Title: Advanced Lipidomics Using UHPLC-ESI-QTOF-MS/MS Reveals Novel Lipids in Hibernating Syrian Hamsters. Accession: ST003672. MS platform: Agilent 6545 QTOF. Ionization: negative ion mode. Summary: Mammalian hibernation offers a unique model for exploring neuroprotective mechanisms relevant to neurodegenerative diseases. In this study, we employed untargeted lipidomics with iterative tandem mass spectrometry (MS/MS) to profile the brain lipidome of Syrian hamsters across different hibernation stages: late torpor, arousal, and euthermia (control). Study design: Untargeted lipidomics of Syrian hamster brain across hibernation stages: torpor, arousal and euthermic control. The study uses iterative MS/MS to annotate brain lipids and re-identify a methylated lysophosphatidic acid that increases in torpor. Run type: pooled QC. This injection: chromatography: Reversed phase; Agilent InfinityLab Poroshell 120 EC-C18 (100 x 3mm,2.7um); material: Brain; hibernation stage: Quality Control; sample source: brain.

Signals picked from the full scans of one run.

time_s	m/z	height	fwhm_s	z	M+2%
776	741.673	1.4e3	4	1	-
776	836.701	1.3e3	7	-	-
776	714.651	8.6e2	5	-	-
777	758.677	1.8e3	5	1	37
777	722.701	1.2e3	8	1	-
777	237.080	8.7e2	304	-	-
777	127.076	8.0e2	26	-	-
777	785.698	2.4e3	5	1	-
777	451.328	9.4e2	98	-	-
777	255.196	9.1e2	17	-	-
777	582.369	8.9e2	75	-	-
778	708.686	8.9e2	4	-	-
778	750.697	1.0e3	6	1	-
778	834.754	7.8e2	3	-	-
779	1456.026	3.4e3	4	1	46
779	1560.010	1.1e3	4	1	-
779	751.567	2.7e3	85	-	-
779	1478.007	2.4e3	4	1	46
780	876.813	1.1e3	5	1	-
781	747.650	2.7e3	4	1	-
781	860.770	1.2e3	4	1	-
781	721.634	3.7e3	4	1	21
781	886.785	9.3e2	4	-	-
782	773.003	1.0e3	17	-	-
784	239.127	8.0e2	40	-	-
785	719.589	2.2e3	87	-	-
785	765.660	2.2e3	6	1	-
785	739.645	1.7e3	5	1	-
785	864.800	7.7e2	11	-	-
786	521.529	4.4e3	6	1	-
786	983.995	1.3e3	62	-	-
786	767.731	1.0e3	6	-	-
787	752.713	4.1e3	5	1	17
787	755.688	8.8e2	6	1	-
787	255.196	7.7e2	8	-	-
787	729.673	7.9e2	5	-	-
788	772.999	9.4e2	4	-	-
788	772.693	9.4e2	4	-	-
788	731.007	7.9e2	13	-	-
788	796.739	3.8e3	5	1	20
788	224.022	7.7e2	132	-	-
789	764.712	1.9e3	6	1	-
789	119.946	1.4e3	8	-	-
789	470.300	1.1e3	5	-	-
789	1037.880	8.2e2	7	-	-
789	1036.875	7.7e2	16	-	-
789	1088.906	2.4e3	6	1	34
789	799.714	1.1e3	9	-	-
790	1063.894	1.3e3	10	-	-
793	1062.891	2.0e3	10	-	-
793	540.980	7.9e2	220	-	-
793	877.797	1.5e3	8	1	-
794	523.032	2.4e3	331	-	-
794	470.301	1.1e3	3	-	-
795	940.952	8.6e2	4	-	-
795	861.675	2.2e3	4	-	-
795	862.679	2.1e3	3	1	-
795	446.967	9.2e2	14	-	-
796	482.318	1.7e3	45	-	-
797	495.040	9.2e2	262	-	-
798	769.704	1.4e3	5	1	-
798	239.127	7.7e2	19	-	-
798	810.754	6.6e3	6	1	17
798	766.728	6.4e3	5	1	16
798	786.709	1.2e3	7	-	-
798	317.020	8.9e2	105	-	-
798	742.684	8.1e2	7	-	-
798	676.995	8.0e2	39	-	-
799	862.785	2.5e3	3	1	25
799	813.729	1.4e3	8	-	-
799	750.733	8.8e2	4	-	-
799	786.669	7.9e2	4	-	-
799	566.998	7.8e2	28	-	-
799	535.545	3.6e3	6	1	-
800	778.728	1.0e3	7	-	-
800	785.666	1.1e3	4	-	-
800	814.732	8.4e2	10	-	-
801	888.802	2.8e3	4	1	-
801	1064.909	1.5e3	6	1	-
802	904.844	1.8e3	6	-	-
802	130.943	9.1e2	35	-	-
804	1062.017	1.6e3	264	-	-
805	552.028	8.6e2	18	-	-
805	446.977	8.1e2	14	-	-
805	790.946	7.8e2	170	-	-
805	389.290	1.3e3	273	-	-
805	580.996	8.9e2	60	-	-
806	470.300	1.0e3	23	-	-
806	864.800	8.8e2	9	-	-
806	892.832	1.3e3	8	1	-
807	482.298	1.2e3	4	-	-
807	223.081	7.6e2	15	-	-
808	773.003	1.2e3	64	-	-
808	413.037	9.4e2	106	-	-
809	1079.977	1.1e3	342	-	-
809	255.195	7.8e2	2	-	-
809	394.174	7.6e2	6	-	-
809	313.166	1.0e3	79	-	-
809	619.032	8.6e2	311	-	-
810	780.744	3.0e3	7	1	22
